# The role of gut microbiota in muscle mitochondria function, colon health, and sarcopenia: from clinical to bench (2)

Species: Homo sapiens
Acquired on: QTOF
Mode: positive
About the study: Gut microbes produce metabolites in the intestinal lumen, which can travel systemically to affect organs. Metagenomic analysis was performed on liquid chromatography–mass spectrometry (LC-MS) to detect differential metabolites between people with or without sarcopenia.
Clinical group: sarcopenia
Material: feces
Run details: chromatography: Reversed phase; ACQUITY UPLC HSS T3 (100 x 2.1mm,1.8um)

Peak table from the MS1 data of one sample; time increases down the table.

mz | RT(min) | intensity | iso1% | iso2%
478.293 | 8.31 | 6.1e2 | - | -
458.264 | 8.32 | 1.1e3 | 26 | -
547.360 | 8.34 | 1.5e3 | 26 | -
501.318 | 8.34 | 8.4e2 | 42 | -
549.375 | 8.34 | 5.2e2 | - | -
561.337 | 8.34 | 3.4e2 | - | -
476.305 | 8.35 | 1.3e3 | - | -
373.274 | 8.35 | 1.2e3 | - | -
545.343 | 8.35 | 8.6e2 | 43 | -
355.263 | 8.35 | 7.0e2 | - | -
830.640 | 8.35 | 5.6e2 | 64 | -
850.606 | 8.35 | 5.2e2 | - | -
563.353 | 8.35 | 4.9e2 | - | -
591.383 | 8.35 | 4.5e2 | - | -
803.541 | 8.35 | 4.4e2 | - | -
523.360 | 8.35 | 3.6e2 | - | -
575.390 | 8.35 | 3.6e2 | - | -
499.302 | 8.35 | 3.6e2 | - | -
529.349 | 8.35 | 3.1e2 | - | -
461.336 | 8.36 | 1.1e3 | - | -
477.316 | 8.36 | 1.1e3 | - | -
897.675 | 8.36 | 7.2e2 | 89 | -
475.303 | 8.36 | 5.7e2 | - | -
309.205 | 8.36 | 5.7e2 | - | -
339.250 | 8.36 | 5.5e2 | - | -
517.312 | 8.36 | 5.1e2 | - | -
828.627 | 8.36 | 4.5e2 | - | -
537.337 | 8.36 | 2.9e2 | - | -
520.336 | 8.37 | 3.7e2 | - | -
589.368 | 8.37 | 2.9e2 | - | -
295.227 | 8.38 | 5.2e2 | - | -
312.159 | 8.38 | 4.1e2 | - | -
565.368 | 8.38 | 3.8e2 | - | -
447.270 | 8.38 | 3.2e2 | - | -
573.375 | 8.38 | 3.2e2 | - | -
418.389 | 8.38 | 2.9e2 | - | -
437.326 | 8.38 | 4.8e2 | - | -
281.247 | 8.39 | 7.8e2 | - | -
505.350 | 8.39 | 3.0e2 | - | -
570.457 | 8.39 | 2.8e2 | - | -
251.200 | 8.40 | 3.8e2 | - | -
507.366 | 8.40 | 3.3e2 | - | -
297.242 | 8.41 | 1.8e3 | - | -
469.371 | 8.41 | 9.9e2 | - | -
521.344 | 8.41 | 6.6e2 | - | -
81.070 | 8.41 | 4.7e2 | - | -
158.997 | 8.42 | 3.0e2 | - | -
140.002 | 8.43 | 1.4e3 | - | -
293.211 | 8.43 | 5.5e2 | - | -
395.362 | 8.43 | 4.3e2 | - | -
291.194 | 8.43 | 3.2e2 | - | -
415.211 | 8.43 | 3.3e2 | - | -
314.269 | 8.44 | 8.8e2 | - | -
256.964 | 8.44 | 8.0e2 | - | -
333.203 | 8.44 | 4.2e2 | - | -
101.950 | 8.45 | 9.3e2 | - | -
298.246 | 8.45 | 4.9e2 | - | -
335.219 | 8.45 | 4.6e2 | - | -
385.342 | 8.46 | 1.2e3 | 29 | -
332.280 | 8.46 | 4.1e2 | - | -
482.403 | 8.46 | 2.9e2 | - | -
395.278 | 8.47 | 3.5e2 | - | -
446.264 | 8.48 | 1.4e3 | 28 | -
355.284 | 8.48 | 4.9e2 | - | -
397.309 | 8.48 | 8.0e2 | - | -
441.335 | 8.48 | 4.2e2 | - | -
901.673 | 8.49 | 1.5e3 | 52 | -
415.320 | 8.49 | 1.1e3 | 31 | -
356.352 | 8.49 | 1.0e3 | - | -
473.323 | 8.49 | 9.4e2 | - | -
570.456 | 8.49 | 3.4e2 | - | -
392.254 | 8.50 | 5.6e2 | - | -
507.225 | 8.51 | 5.5e2 | - | -
466.352 | 8.52 | 4.6e2 | - | -
336.253 | 8.52 | 1.3e3 | - | -
415.211 | 8.52 | 1.1e3 | - | -
180.978 | 8.52 | 1.0e3 | - | -
437.193 | 8.52 | 4.3e2 | - | -
157.018 | 8.53 | 5.5e2 | - | -
207.138 | 8.53 | 5.0e2 | - | -
159.116 | 8.53 | 4.6e2 | - | -
119.085 | 8.53 | 4.4e2 | - | -
283.205 | 8.53 | 3.4e2 | - | -
142.976 | 8.54 | 4.7e2 | - | -
147.117 | 8.54 | 4.5e2 | - | -
187.148 | 8.54 | 3.8e2 | - | -
449.287 | 8.54 | 3.3e2 | - | -
109.101 | 8.55 | 5.6e2 | - | -
475.341 | 8.55 | 5.5e2 | - | -
459.346 | 8.55 | 4.2e2 | - | -
517.347 | 8.55 | 3.6e2 | - | -
217.195 | 8.55 | 3.6e2 | - | -
203.180 | 8.56 | 1.1e3 | - | -
95.085 | 8.56 | 4.2e2 | - | -
529.349 | 8.56 | 3.2e2 | - | -
476.273 | 8.57 | 3.8e2 | - | -
344.315 | 8.57 | 3.6e2 | - | -
351.214 | 8.57 | 3.4e2 | - | -
325.237 | 8.58 | 6.4e2 | - | -
347.220 | 8.58 | 4.4e2 | - | -
332.280 | 8.58 | 3.7e2 | - | -
527.333 | 8.58 | 3.1e2 | - | -
515.334 | 8.59 | 9.0e2 | - | -
479.335 | 8.59 | 4.9e2 | - | -
457.330 | 8.60 | 5.7e2 | - | -
462.296 | 8.62 | 5.7e2 | - | -
335.219 | 8.62 | 3.1e2 | - | -
383.330 | 8.62 | 2.8e2 | - | -
454.389 | 8.62 | 7.3e2 | - | -
291.194 | 8.62 | 2.9e2 | - | -
374.268 | 8.64 | 1.1e3 | - | -
245.151 | 8.64 | 9.2e2 | - | -
445.330 | 8.64 | 4.9e2 | - | -
394.235 | 8.64 | 4.5e2 | - | -
372.253 | 8.65 | 5.4e2 | - | -
543.296 | 8.66 | 7.2e2 | - | -
302.219 | 8.66 | 4.7e2 | - | -
309.205 | 8.66 | 3.4e2 | - | -
311.221 | 8.67 | 4.4e2 | - | -
907.576 | 8.68 | 1.1e3 | 47 | -
444.363 | 8.68 | 4.8e2 | - | -
498.256 | 8.68 | 4.7e2 | - | -
555.233 | 8.68 | 3.5e2 | - | -
399.358 | 8.69 | 7.0e2 | - | -
492.245 | 8.69 | 5.9e2 | - | -
376.321 | 8.69 | 5.3e2 | - | -
313.274 | 8.70 | 4.0e2 | - | -
482.405 | 8.70 | 3.2e2 | - | -
421.346 | 8.71 | 1.2e3 | - | -
457.366 | 8.71 | 8.2e2 | - | -
595.348 | 8.71 | 4.7e2 | - | -
549.375 | 8.71 | 3.5e2 | - | -
526.430 | 8.71 | 3.0e2 | - | -
439.357 | 8.72 | 1.7e3 | 29 | -
517.347 | 8.72 | 3.2e2 | - | -
279.232 | 8.73 | 1.2e3 | - | -
575.390 | 8.73 | 3.3e2 | - | -
505.350 | 8.73 | 3.0e2 | - | -
124.024 | 8.74 | 8.0e2 | - | -
337.235 | 8.74 | 6.8e2 | - | -
87.044 | 8.75 | 1.7e3 | - | -
307.225 | 8.75 | 5.3e2 | - | -
463.341 | 8.75 | 4.8e2 | - | -
262.981 | 8.75 | 4.5e2 | - | -
351.214 | 8.75 | 3.5e2 | - | -
444.357 | 8.76 | 3.4e2 | - | -
506.404 | 8.77 | 1.6e3 | 28 | -
335.218 | 8.77 | 3.7e2 | - | -
472.279 | 8.77 | 8.7e2 | 44 | -
496.339 | 8.77 | 7.0e2 | - | -
321.241 | 8.77 | 6.0e2 | - | -
573.375 | 8.77 | 3.5e2 | - | -
477.319 | 8.77 | 3.3e2 | - | -
499.302 | 8.77 | 3.0e2 | - | -
411.359 | 8.78 | 1.3e3 | 28 | -
443.351 | 8.78 | 1.1e3 | - | -
454.388 | 8.78 | 5.7e2 | - | -
501.354 | 8.80 | 1.0e3 | 26 | -
425.341 | 8.80 | 8.3e2 | - | -
163.133 | 8.80 | 4.5e2 | - | -
157.974 | 8.81 | 5.0e2 | - | -
381.347 | 8.82 | 7.9e2 | - | -
356.279 | 8.82 | 3.5e2 | - | -
600.415 | 8.85 | 5.6e2 | - | -
366.300 | 8.87 | 7.1e2 | - | -
233.154 | 8.87 | 9.0e2 | - | -
133.102 | 8.87 | 7.5e2 | - | -
94.041 | 8.87 | 5.5e2 | - | -
526.430 | 8.87 | 3.4e2 | - | -
161.133 | 8.88 | 1.7e3 | - | -
229.195 | 8.88 | 1.1e3 | - | -
193.122 | 8.88 | 9.2e2 | - | -
135.117 | 8.88 | 7.3e2 | - | -
109.101 | 8.88 | 6.4e2 | - | -
123.116 | 8.88 | 6.1e2 | - | -
209.154 | 8.88 | 6.1e2 | - | -
147.117 | 8.88 | 5.9e2 | - | -
215.142 | 8.88 | 4.5e2 | - | -
449.371 | 8.88 | 4.3e2 | - | -
419.210 | 8.88 | 3.5e2 | - | -
167.106 | 8.88 | 3.0e2 | - | -
105.070 | 8.89 | 1.2e3 | - | -
119.085 | 8.89 | 1.1e3 | - | -
247.169 | 8.89 | 1.0e3 | - | -
81.070 | 8.89 | 9.5e2 | - | -
93.070 | 8.89 | 8.4e2 | - | -
107.086 | 8.89 | 7.9e2 | - | -
149.132 | 8.89 | 6.4e2 | - | -
191.179 | 8.89 | 5.4e2 | - | -
77.039 | 8.89 | 5.4e2 | - | -
163.148 | 8.89 | 5.0e2 | - | -
175.148 | 8.89 | 4.9e2 | - | -
79.055 | 8.89 | 4.4e2 | - | -
95.085 | 8.90 | 8.2e2 | - | -
91.055 | 8.90 | 7.4e2 | - | -
221.153 | 8.90 | 4.5e2 | - | -
159.116 | 8.90 | 3.3e2 | - | -
338.269 | 8.92 | 1.2e3 | - | -
515.333 | 8.93 | 7.7e2 | - | -
457.331 | 8.94 | 4.5e2 | - | -
